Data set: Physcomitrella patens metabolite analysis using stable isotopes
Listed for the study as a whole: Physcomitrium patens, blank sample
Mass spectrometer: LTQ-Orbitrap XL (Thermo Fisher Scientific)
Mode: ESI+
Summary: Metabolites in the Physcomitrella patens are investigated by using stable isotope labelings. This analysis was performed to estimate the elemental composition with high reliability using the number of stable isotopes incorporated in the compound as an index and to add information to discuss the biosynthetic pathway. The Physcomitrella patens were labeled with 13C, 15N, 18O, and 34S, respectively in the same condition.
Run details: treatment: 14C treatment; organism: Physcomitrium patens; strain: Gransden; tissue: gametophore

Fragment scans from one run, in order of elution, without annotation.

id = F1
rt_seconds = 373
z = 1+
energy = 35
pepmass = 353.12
m/e	norm. int.
134.10	46
177.17	999
190.12	45
190.98	25
293.18	21
336.19	30
END

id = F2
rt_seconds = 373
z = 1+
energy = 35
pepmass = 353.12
m/e	norm. int.
134.02	72
135.10	33
177.10	999
178.10	941
END

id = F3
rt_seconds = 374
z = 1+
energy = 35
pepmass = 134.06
m/e	norm. int.
61.04	749
88.06	38
91.00	613
116.06	42
117.08	999
END

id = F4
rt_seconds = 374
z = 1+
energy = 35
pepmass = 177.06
m/e	norm. int.
61.02	313
134.00	999
135.16	141
END

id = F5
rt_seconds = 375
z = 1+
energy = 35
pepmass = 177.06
m/e	norm. int.
61.01	280
62.08	111
132.10	36
134.10	391
135.09	999
END

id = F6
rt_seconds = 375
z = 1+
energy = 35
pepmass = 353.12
m/e	norm. int.
134.05	80
177.10	999
189.44	25
190.25	42
207.25	22
293.02	68
335.24	34
335.96	55
END

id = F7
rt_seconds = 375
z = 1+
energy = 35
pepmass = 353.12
m/e	norm. int.
134.05	77
135.03	31
177.09	974
178.06	999
337.05	23
END

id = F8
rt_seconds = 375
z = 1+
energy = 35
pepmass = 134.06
m/e	norm. int.
61.06	748
88.06	35
91.01	601
116.96	999
END

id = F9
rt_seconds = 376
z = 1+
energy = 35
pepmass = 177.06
m/e	norm. int.
61.05	270
62.06	92
132.16	45
134.07	368
135.11	999
END

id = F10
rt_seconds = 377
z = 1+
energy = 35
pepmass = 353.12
m/e	norm. int.
134.06	67
135.16	46
177.10	999
178.12	945
335.94	23
337.04	28
END

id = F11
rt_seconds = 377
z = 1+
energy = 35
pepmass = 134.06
m/e	norm. int.
61.03	793
88.16	56
91.05	623
115.99	56
117.06	999
END

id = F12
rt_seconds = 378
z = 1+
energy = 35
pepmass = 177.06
m/e	norm. int.
61.01	280
62.05	103
132.08	60
134.06	362
135.08	999
END

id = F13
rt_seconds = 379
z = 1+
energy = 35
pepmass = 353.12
m/e	norm. int.
134.02	91
135.06	55
177.07	975
178.11	999
191.07	21
192.13	57
263.95	24
293.10	29
294.02	63
308.29	24
313.25	54
336.01	80
337.06	78
338.10	38
END

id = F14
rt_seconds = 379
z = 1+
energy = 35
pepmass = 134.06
m/e	norm. int.
61.07	771
88.14	81
90.99	576
116.02	109
116.99	999
END

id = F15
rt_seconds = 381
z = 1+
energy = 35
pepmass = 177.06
m/e	norm. int.
61.05	285
62.04	107
132.03	76
134.12	404
135.03	999
137.04	23
END

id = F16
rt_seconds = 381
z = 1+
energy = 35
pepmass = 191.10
m/e	norm. int.
62.06	282
128.08	25
173.08	999
174.16	388
END

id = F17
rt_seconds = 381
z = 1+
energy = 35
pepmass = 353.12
m/e	norm. int.
134.14	75
177.06	999
293.07	47
306.93	25
309.13	22
312.13	25
335.02	71
336.04	28
END

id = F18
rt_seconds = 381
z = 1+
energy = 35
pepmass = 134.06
m/e	norm. int.
61.07	859
74.02	21
87.16	26
88.10	150
91.01	665
116.13	357
117.03	999
END

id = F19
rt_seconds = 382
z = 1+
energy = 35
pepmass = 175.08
m/e	norm. int.
61.03	280
134.04	999
135.12	124
END

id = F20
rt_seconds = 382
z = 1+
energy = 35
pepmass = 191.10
m/e	norm. int.
62.05	272
128.00	29
144.95	43
173.13	999
174.18	387
END

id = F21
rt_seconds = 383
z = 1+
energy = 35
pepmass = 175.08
m/e	norm. int.
61.03	254
62.05	103
132.07	99
134.05	382
135.13	999
137.14	25
160.01	21
END

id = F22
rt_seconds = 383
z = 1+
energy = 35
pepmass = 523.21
m/e	norm. int.
289.61	57
290.29	31
325.08	917
326.07	999
367.47	33
431.18	61
434.73	28
462.19	33
479.19	45
486.88	105
487.80	769
504.26	81
505.27	879
505.94	652
END

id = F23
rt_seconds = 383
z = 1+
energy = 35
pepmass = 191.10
m/e	norm. int.
62.04	171
63.08	85
146.05	47
174.12	999
175.10	373
176.91	217
END

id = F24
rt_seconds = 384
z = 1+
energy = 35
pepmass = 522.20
m/e	norm. int.
288.93	35
290.05	27
324.37	184
324.99	999
325.94	642
486.08	50
486.85	209
487.85	207
504.51	491
505.59	228
END

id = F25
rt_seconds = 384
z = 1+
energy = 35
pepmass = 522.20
m/e	norm. int.
162.88	30
164.02	28
290.05	30
290.99	42
324.92	172
325.97	903
327.00	954
434.18	34
443.32	70
488.14	193
488.88	417
504.89	75
505.79	420
506.74	999
END

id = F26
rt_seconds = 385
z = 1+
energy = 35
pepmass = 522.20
m/e	norm. int.
267.31	999
317.27	331
412.73	324
478.55	582
END

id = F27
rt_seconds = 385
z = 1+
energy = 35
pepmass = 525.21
m/e	norm. int.
325.32	244
326.11	365
326.97	661
327.99	310
353.50	321
434.86	999
435.68	186
443.09	158
443.98	664
488.89	198
489.87	175
505.87	152
506.85	476
507.64	357
END

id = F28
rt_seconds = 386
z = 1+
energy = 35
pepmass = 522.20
m/e	norm. int.
288.94	24
324.93	999
325.98	494
486.80	193
487.85	136
503.33	20
504.51	365
505.67	177
END

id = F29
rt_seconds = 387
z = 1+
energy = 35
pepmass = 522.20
m/e	norm. int.
289.98	58
291.05	29
324.19	28
325.19	312
326.10	964
327.08	778
434.47	44
443.35	30
487.27	41
488.06	99
488.83	542
505.24	70
505.95	374
506.67	999
END

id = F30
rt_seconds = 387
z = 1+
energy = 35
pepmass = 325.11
m/e	norm. int.
97.06	100
127.01	381
128.12	259
144.97	513
146.01	355
162.98	596
164.05	471
258.88	97
259.84	350
272.16	149
289.33	380
289.98	999
307.35	152
308.11	227
END

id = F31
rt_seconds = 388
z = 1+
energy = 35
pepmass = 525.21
m/e	norm. int.
325.00	186
326.03	513
326.99	999
328.04	650
353.59	179
434.48	300
435.15	179
435.85	128
443.65	491
444.48	548
488.89	149
489.93	448
506.62	513
507.60	810
END

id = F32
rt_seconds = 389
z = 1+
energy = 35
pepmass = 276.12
m/e	norm. int.
84.03	23
130.06	286
131.05	303
147.14	999
148.12	967
260.23	42
END

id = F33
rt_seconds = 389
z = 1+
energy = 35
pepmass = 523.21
m/e	norm. int.
163.22	40
176.98	46
197.27	25
324.92	501
326.03	999
358.07	29
424.98	33
435.27	35
479.49	83
487.25	160
488.01	356
504.07	51
505.09	544
505.87	595
END

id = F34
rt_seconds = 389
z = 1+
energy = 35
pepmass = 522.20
m/e	norm. int.
162.85	68
259.77	49
290.94	46
324.93	260
325.89	816
326.97	852
343.14	52
344.67	61
425.50	57
478.96	80
487.69	149
488.56	624
505.86	800
506.72	999
END

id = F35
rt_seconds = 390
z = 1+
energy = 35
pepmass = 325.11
m/e	norm. int.
97.04	87
127.04	282
128.14	202
144.96	332
146.02	285
162.93	424
164.06	416
259.02	106
259.91	229
272.20	184
289.33	352
290.02	999
307.38	101
308.05	169
END

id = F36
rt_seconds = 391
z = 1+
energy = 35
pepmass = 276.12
m/e	norm. int.
84.01	20
130.08	314
131.12	309
147.15	999
148.11	935
260.15	46
END

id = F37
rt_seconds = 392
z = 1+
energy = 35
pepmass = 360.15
m/e	norm. int.
180.07	22
181.12	32
199.10	28
260.98	31
278.85	34
281.22	63
290.80	143
308.22	37
308.99	109
324.97	30
326.26	331
326.87	890
343.94	119
344.84	999
END

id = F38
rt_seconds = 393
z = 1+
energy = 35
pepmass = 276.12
m/e	norm. int.
84.15	21
130.09	323
131.10	319
147.11	962
148.10	999
260.25	50
END

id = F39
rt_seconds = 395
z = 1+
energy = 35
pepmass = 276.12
m/e	norm. int.
130.08	335
131.08	292
147.09	993
148.12	999
260.20	48
END

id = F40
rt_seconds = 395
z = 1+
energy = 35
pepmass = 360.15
m/e	norm. int.
181.05	28
200.19	30
260.84	31
278.36	27
279.05	31
281.06	45
291.02	153
308.34	42
309.00	95
325.31	43
326.12	101
326.91	999
344.24	187
344.87	798
END

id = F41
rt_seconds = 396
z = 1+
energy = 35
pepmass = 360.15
m/e	norm. int.
163.95	26
200.28	34
260.85	41
278.24	42
278.89	73
281.03	70
291.06	111
308.46	90
309.20	73
324.75	25
326.15	274
326.93	999
344.18	155
344.93	863
END

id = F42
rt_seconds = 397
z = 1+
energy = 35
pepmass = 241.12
m/e	norm. int.
196.12	999
END

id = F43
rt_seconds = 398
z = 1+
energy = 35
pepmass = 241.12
m/e	norm. int.
196.11	999
END

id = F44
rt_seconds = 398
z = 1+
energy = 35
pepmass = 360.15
m/e	norm. int.
165.13	22
200.23	40
272.12	27
278.20	48
278.93	32
280.99	91
281.87	31
290.96	143
308.23	27
309.02	86
325.41	50
326.02	87
326.78	982
344.73	999
END

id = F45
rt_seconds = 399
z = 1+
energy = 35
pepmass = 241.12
m/e	norm. int.
196.06	999
END

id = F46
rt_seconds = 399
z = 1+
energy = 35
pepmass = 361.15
m/e	norm. int.
164.08	21
179.96	38
181.05	31
198.21	26
277.61	23
289.42	21
290.03	135
307.79	142
325.01	193
325.82	999
342.24	28
343.12	149
343.89	866
END

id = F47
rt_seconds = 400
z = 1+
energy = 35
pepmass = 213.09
m/e	norm. int.
196.11	999
END

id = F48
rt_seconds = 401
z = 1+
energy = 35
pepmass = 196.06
m/e	norm. int.
70.12	83
84.15	27
88.23	23
100.06	999
101.09	51
108.04	325
114.04	554
115.16	38
134.17	52
138.08	66
152.09	433
153.23	26
178.06	61
196.14	39
END

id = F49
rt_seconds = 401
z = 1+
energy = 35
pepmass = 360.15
m/e	norm. int.
128.18	21
181.06	29
198.21	30
277.77	43
279.80	30
290.00	126
307.29	43
308.03	123
324.44	48
325.31	231
325.94	791
342.64	62
343.83	999
END

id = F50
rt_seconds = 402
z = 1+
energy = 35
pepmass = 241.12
m/e	norm. int.
196.08	999
END

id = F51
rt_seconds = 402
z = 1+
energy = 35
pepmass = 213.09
m/e	norm. int.
196.09	999
END

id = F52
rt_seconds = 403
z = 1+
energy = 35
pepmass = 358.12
m/e	norm. int.
144.99	22
163.01	41
180.06	34
198.07	53
258.82	49
276.58	57
288.36	33
289.06	88
306.63	103
324.10	136
324.83	999
341.55	44
342.22	159
342.85	757
END

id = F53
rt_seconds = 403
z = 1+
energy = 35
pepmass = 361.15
m/e	norm. int.
162.95	29
180.19	35
259.42	29
271.26	41
277.57	58
279.90	59
289.29	67
290.12	83
307.51	132
308.18	59
325.22	299
326.03	993
343.13	103
343.82	999
END

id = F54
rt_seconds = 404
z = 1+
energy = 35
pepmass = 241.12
m/e	norm. int.
196.10	999
END

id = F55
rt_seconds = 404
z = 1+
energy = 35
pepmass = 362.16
m/e	norm. int.
145.02	35
271.66	263
278.81	67
280.77	690
289.39	95
290.40	84
291.07	68
308.43	36
309.10	105
326.03	111
326.84	999
344.18	242
344.98	679
352.76	191
END

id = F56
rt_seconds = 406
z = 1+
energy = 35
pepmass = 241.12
m/e	norm. int.
196.07	999
END

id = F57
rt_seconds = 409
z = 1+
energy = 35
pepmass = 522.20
m/e	norm. int.
289.17	55
325.03	238
326.03	479
342.63	354
343.71	821
361.09	46
469.08	52
479.01	157
487.13	188
487.88	382
504.33	91
505.18	999
505.95	596
514.21	79
END

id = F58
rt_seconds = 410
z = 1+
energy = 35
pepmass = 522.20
m/e	norm. int.
325.06	74
326.04	200
327.08	137
342.89	163
343.93	304
344.81	193
443.16	37
452.88	36
487.37	87
488.07	112
488.71	308
504.57	32
505.60	340
506.62	999
END

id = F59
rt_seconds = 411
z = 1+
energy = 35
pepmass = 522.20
m/e	norm. int.
324.43	75
325.08	371
326.10	190
342.11	222
342.86	854
343.92	319
468.78	39
486.17	52
486.86	319
487.89	210
503.57	126
504.19	233
504.79	999
505.84	493
END

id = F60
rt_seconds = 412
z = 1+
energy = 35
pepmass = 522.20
m/e	norm. int.
325.07	67
325.84	67
326.94	171
342.84	135
343.86	141
344.74	163
440.65	43
443.34	106
480.32	108
488.12	182
489.00	172
505.33	105
506.01	265
506.79	999
END

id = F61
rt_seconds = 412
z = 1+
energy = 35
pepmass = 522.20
m/e	norm. int.
288.99	70
324.96	282
342.52	608
343.17	223
431.74	51
440.59	74
441.97	66
450.64	81
478.25	260
485.80	71
486.73	641
504.15	821
504.81	999
505.42	78
END

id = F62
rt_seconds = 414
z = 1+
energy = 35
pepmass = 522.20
m/e	norm. int.
289.44	26
324.91	185
326.05	231
342.72	213
343.90	185
425.07	23
451.58	29
469.74	26
478.29	45
479.20	96
486.55	43
487.68	290
504.45	74
505.62	999
END

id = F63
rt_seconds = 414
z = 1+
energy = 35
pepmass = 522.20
m/e	norm. int.
325.02	91
326.04	295
326.90	219
343.04	95
343.68	184
344.81	160
442.86	75
452.64	41
479.26	113
480.21	206
488.17	95
488.82	434
505.84	417
506.72	999
END

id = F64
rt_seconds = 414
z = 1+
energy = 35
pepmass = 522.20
m/e	norm. int.
324.85	404
341.99	80
342.66	387
343.32	40
411.87	27
440.36	27
468.56	37
476.17	25
478.16	179
486.09	128
486.86	236
503.05	50
503.96	111
504.64	999
END

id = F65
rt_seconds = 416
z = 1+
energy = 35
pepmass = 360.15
m/e	norm. int.
126.96	34
128.05	37
144.90	65
145.98	44
271.48	137
272.14	97
280.69	999
291.04	103
309.01	69
326.16	136
326.87	616
344.16	205
344.88	576
352.76	310
END

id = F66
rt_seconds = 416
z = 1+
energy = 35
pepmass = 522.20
m/e	norm. int.
325.00	248
325.94	310
342.33	71
343.09	260
344.01	281
441.79	51
443.65	29
451.98	39
478.43	104
479.31	339
487.19	184
487.87	259
504.68	164
505.65	999
END

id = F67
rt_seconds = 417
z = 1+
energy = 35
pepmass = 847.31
m/e	norm. int.
325.97	529
344.83	498
497.94	78
596.77	453
650.99	117
668.71	466
669.56	84
687.31	95
706.04	85
759.52	247
831.72	999
832.32	184
END

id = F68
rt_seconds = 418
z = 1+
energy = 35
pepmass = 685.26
m/e	norm. int.
324.96	389
326.07	329
342.80	172
385.72	98
430.15	98
487.04	927
487.88	748
503.71	144
505.07	999
505.95	454
639.88	84
649.16	100
666.87	272
667.84	251
END

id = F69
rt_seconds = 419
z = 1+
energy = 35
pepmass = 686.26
m/e	norm. int.
325.06	310
326.05	300
487.69	899
488.72	999
504.99	311
505.73	699
506.46	311
507.08	196
514.43	187
587.96	173
650.82	155
663.18	154
667.93	344
668.65	193
END

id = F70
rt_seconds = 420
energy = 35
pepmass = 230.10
m/e	norm. int.
127.09	81
186.14	999
187.13	363
END

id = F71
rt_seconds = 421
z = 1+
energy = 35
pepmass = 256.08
m/e	norm. int.
124.03	999
END

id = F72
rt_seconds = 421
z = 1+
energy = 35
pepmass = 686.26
m/e	norm. int.
326.24	614
487.99	999
488.82	759
504.22	440
506.55	799
515.26	436
523.46	540
587.91	431
595.73	831
604.88	381
642.24	571
650.22	380
668.07	969
668.89	363
END

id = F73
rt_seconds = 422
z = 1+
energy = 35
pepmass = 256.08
m/e	norm. int.
124.02	999
125.06	112
END

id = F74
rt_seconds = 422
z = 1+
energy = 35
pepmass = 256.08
m/e	norm. int.
124.05	999
125.06	372
END

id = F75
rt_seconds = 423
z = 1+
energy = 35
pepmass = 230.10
m/e	norm. int.
127.12	53
186.15	999
212.09	29
END

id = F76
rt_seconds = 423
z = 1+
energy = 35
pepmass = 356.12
m/e	norm. int.
177.06	254
178.11	193
338.30	71
339.06	155
339.79	999
END

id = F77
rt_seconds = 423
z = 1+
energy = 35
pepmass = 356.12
m/e	norm. int.
177.08	425
337.93	210
338.84	999
END

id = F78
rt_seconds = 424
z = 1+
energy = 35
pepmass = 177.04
m/e	norm. int.
95.03	85
129.06	80
130.11	21
141.05	999
142.09	173
158.95	47
END

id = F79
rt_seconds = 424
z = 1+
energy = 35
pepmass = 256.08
m/e	norm. int.
124.04	999
END

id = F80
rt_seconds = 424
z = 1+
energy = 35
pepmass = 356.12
m/e	norm. int.
177.07	564
336.81	23
338.20	448
338.83	999
END

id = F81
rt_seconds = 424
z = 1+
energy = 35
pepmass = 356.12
m/e	norm. int.
177.08	307
178.05	233
338.05	22
339.14	335
339.82	999
END

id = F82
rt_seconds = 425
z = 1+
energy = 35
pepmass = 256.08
m/e	norm. int.
124.04	999
125.07	451
END

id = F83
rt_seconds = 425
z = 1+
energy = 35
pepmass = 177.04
m/e	norm. int.
95.02	78
129.07	80
141.04	999
142.03	175
159.03	33
END

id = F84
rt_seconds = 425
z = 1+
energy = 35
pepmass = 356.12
m/e	norm. int.
177.05	230
178.19	174
338.83	144
339.77	999
END

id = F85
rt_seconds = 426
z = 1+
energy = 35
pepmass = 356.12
m/e	norm. int.
177.11	515
337.47	41
338.18	289
338.92	999
END

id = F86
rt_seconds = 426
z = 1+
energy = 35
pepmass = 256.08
m/e	norm. int.
124.07	999
END

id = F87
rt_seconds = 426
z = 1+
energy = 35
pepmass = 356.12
m/e	norm. int.
177.03	86
178.04	140
179.13	74
229.21	56
230.22	36
277.16	26
295.95	30
298.23	23
304.80	23
314.22	24
339.35	42
340.70	999
END

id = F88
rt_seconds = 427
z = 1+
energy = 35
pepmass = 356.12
m/e	norm. int.
177.03	483
178.10	156
337.95	147
338.86	999
339.79	822
END

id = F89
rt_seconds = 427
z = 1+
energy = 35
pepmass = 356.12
m/e	norm. int.
177.10	390
336.99	24
337.83	72
338.70	999
END

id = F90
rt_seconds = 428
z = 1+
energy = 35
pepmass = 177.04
m/e	norm. int.
95.05	63
129.04	75
134.16	27
141.02	999
158.89	54
END

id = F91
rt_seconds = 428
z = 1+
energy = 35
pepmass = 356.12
m/e	norm. int.
177.03	139
178.12	198
179.14	80
229.18	32
230.23	26
313.87	22
339.00	32
339.99	175
340.77	999
END
